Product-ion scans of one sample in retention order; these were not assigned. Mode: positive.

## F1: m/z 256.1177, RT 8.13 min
85.0285 = 100
256.1191 = 31
95.0125 = 14
197.0449 = 10
60.0810 = 5
84.0809 = 5
57.0337 = 4
113.0235 = 3
144.1013 = 3
58.0655 = 2

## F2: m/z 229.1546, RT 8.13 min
229.1533 = 100
70.0651 = 60
142.0866 = 27
58.0652 = 8
96.0810 = 7
60.0811 = 6
114.0556 = 4
68.0497 = 3
114.0911 = 2
124.0749 = 2
59.0730 = 2
98.0601 = 1
116.0699 = 1
55.0182 = 1

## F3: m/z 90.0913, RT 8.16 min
72.0811 = 100
90.0912 = 51
70.0650 = 12
57.0578 = 2

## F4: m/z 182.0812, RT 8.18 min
136.0755 = 100
164.0714 = 90
182.0806 = 75
108.0443 = 53
126.0554 = 24
109.0528 = 19
80.0492 = 11
118.0325 = 11
122.0600 = 7
154.0866 = 5
96.0442 = 5
53.0389 = 5
118.0640 = 3
91.0543 = 2
141.0654 = 2
94.0649 = 2
71.9899 = 1
104.9314 = 1

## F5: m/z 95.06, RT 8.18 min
95.0600 = 100
53.9977 = 80
54.0343 = 67
68.0496 = 24
56.8994 = 1

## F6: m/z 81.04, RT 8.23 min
54.0343 = 100
53.9977 = 36

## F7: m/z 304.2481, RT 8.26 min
111.1163 = 100
69.0700 = 79
199.1684 = 12
55.0547 = 11
53.0027 = 5
83.0857 = 3
71.0491 = 3
89.0595 = 2
128.0423 = 1
127.0382 = 1

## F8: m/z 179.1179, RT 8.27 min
132.0811 = 100
179.1178 = 97
130.0656 = 96
117.0570 = 74
96.9578 = 9
115.0541 = 7
103.1299 = 5
131.0717 = 5

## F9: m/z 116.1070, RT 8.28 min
116.1066 = 100
98.0961 = 85
99.1045 = 56
84.0810 = 20
70.0651 = 5
98.0601 = 3
55.0182 = 1

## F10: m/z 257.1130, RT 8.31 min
257.1134 = 100
108.0444 = 75
125.0707 = 62
80.0493 = 27
240.0879 = 22
82.0654 = 21
212.0961 = 20
85.0287 = 15
53.0391 = 13
149.0235 = 9
86.0318 = 6
69.0336 = 5
96.0447 = 5
109.0527 = 4
126.0782 = 4
98.0601 = 4
55.0179 = 4
81.0571 = 3

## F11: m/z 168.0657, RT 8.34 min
122.0601 = 100
168.0659 = 98
150.0549 = 87
104.0491 = 33
140.0711 = 25
96.0445 = 19
108.0443 = 16
95.0602 = 15
94.0649 = 13
67.0544 = 9
126.0554 = 7
53.0389 = 7
123.0107 = 7
80.0491 = 4
123.0677 = 4
107.0604 = 4
112.0397 = 4
110.0597 = 4

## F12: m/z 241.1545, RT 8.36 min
241.1531 = 100
58.0657 = 28
84.0810 = 13
70.0649 = 7
125.1076 = 7
171.1134 = 7
128.0451 = 6
196.0961 = 5
98.0969 = 2
128.1056 = 2
126.0916 = 1
175.1032 = 1
57.9665 = 1
98.8700 = 1

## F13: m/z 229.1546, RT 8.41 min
229.1531 = 100
70.0651 = 66
142.0866 = 28
58.0652 = 10
96.0809 = 8
60.0811 = 6
114.0552 = 5
68.0498 = 3
114.0911 = 3
124.0761 = 3
59.0730 = 2
55.0182 = 1
98.0600 = 1
170.0821 = 1
116.0710 = 1

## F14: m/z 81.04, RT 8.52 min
54.0342 = 100
53.9977 = 31
75.8737 = 2
60.8997 = 2

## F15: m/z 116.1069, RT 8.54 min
98.0961 = 100
116.1067 = 98
99.1046 = 68
84.0810 = 26
70.0649 = 1
71.0725 = 1

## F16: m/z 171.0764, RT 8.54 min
171.0753 = 100
96.0685 = 90
125.0707 = 55
95.0602 = 42
97.0758 = 17
125.1077 = 17
68.0497 = 5
81.0448 = 4
108.0804 = 1
153.0650 = 1
54.0342 = 1
57.0573 = 1

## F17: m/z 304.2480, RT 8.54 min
111.1164 = 100
69.0700 = 69
199.1687 = 13
55.0547 = 12
53.0028 = 5
127.0397 = 3
128.0424 = 3
83.0858 = 3
85.0286 = 1
91.0543 = 1
71.0492 = 1

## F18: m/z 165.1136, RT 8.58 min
107.0603 = 100
148.0868 = 67
124.0867 = 65
66.0340 = 40
165.1130 = 39
103.0387 = 24
83.0599 = 17
101.0251 = 6
87.0441 = 6
89.0595 = 5
95.0600 = 5

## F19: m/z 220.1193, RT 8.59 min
220.1184 = 100
160.0622 = 49
136.0620 = 13
202.1096 = 10
119.0351 = 6
186.0763 = 6
148.0614 = 5
176.0942 = 4
187.8831 = 3
196.8825 = 2
106.0401 = 2
133.0509 = 2
135.0662 = 2
137.0456 = 2
187.0844 = 2
94.0398 = 2
62.9293 = 2
159.0662 = 1

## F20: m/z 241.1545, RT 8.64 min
241.1531 = 100
58.0656 = 32
84.0810 = 13
70.0651 = 5
196.0960 = 5
125.0229 = 5
128.1069 = 3
98.0960 = 2
171.1134 = 2
69.0334 = 2
125.1076 = 2
144.1012 = 1
182.0456 = 1
154.0503 = 1
213.1603 = 1
114.0552 = 1
71.0491 = 1
97.0284 = 1

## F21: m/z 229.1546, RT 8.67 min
229.1532 = 100
70.0650 = 61
142.0866 = 26
58.0656 = 9
96.0809 = 8
60.0810 = 5
114.0548 = 4
68.0497 = 4
114.0915 = 4
124.0762 = 2
98.0601 = 1
55.0182 = 1
59.0730 = 1
72.0810 = 1

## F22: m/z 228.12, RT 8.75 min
114.0668 = 100
115.0694 = 76
115.0624 = 13
86.0710 = 4
87.0749 = 2
70.0654 = 2
104.0822 = 1

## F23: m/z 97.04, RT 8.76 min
82.0653 = 100
69.0449 = 10
81.0571 = 8

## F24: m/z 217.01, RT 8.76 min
193.9980 = 100
62.9293 = 48
217.0136 = 19
122.9615 = 16
123.9815 = 7
112.0509 = 5
72.0810 = 4
121.9667 = 3
175.9878 = 3
71.0605 = 2
73.0839 = 2
151.9769 = 1
125.0241 = 1
109.9666 = 1
70.0649 = 1
136.9772 = 1
69.0699 = 1
166.0040 = 1

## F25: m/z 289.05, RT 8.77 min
193.9981 = 100
289.0476 = 66
62.9294 = 47
122.9615 = 16
113.0602 = 13
217.0143 = 12
123.9819 = 8
114.0668 = 6
175.9877 = 5
112.0498 = 5
67.0543 = 3
109.9666 = 2
121.9666 = 2
136.9771 = 2
71.0605 = 2
151.9769 = 2
166.0039 = 2
280.8148 = 2

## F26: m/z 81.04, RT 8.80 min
54.0343 = 100
53.9978 = 35

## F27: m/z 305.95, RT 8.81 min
282.9284 = 100
193.9981 = 99
62.9294 = 57
187.8828 = 45
113.0602 = 21
122.9611 = 17
305.9468 = 15
217.0138 = 11
123.9818 = 9
265.0711 = 9
210.8997 = 8
264.9197 = 7
283.0824 = 4
188.0346 = 4
112.0509 = 4
69.0699 = 4
56.9650 = 3
109.9666 = 3

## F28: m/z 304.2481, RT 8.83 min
111.1174 = 100
69.0699 = 73
55.0546 = 13
199.1685 = 12
128.0424 = 5
53.0026 = 5
85.0285 = 5
127.0396 = 2
67.0543 = 2
83.0858 = 2

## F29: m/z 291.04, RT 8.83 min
195.9971 = 100
291.0436 = 53
64.9275 = 50
124.9593 = 19
219.0134 = 10
125.9800 = 9
112.0496 = 5
153.9742 = 4
177.9865 = 3
71.0605 = 2
138.9754 = 2
123.9648 = 2
111.9644 = 1
82.9380 = 1
57.0450 = 1

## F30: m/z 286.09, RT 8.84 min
110.0597 = 100
114.0668 = 89
229.1534 = 20
82.0652 = 4
227.1239 = 4
115.0694 = 4
85.0284 = 2
67.0419 = 2
230.1578 = 2
136.0483 = 2
141.0655 = 2
241.1531 = 2
112.0386 = 2
249.1056 = 2
286.0923 = 2
166.0730 = 1
212.0959 = 1
80.0491 = 1

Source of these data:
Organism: Homo sapiens
Instrument: Q Exactive
Preparation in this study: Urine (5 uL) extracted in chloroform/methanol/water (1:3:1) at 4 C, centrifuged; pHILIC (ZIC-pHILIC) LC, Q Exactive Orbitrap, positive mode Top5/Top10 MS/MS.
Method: pHILIC, Q Exactive, positive mode MS/MS
Extract: chloroform/methanol/water (1:3:1)
Smoking: Smoker
Material: urine
Clinical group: resistant hypertension patients
Project: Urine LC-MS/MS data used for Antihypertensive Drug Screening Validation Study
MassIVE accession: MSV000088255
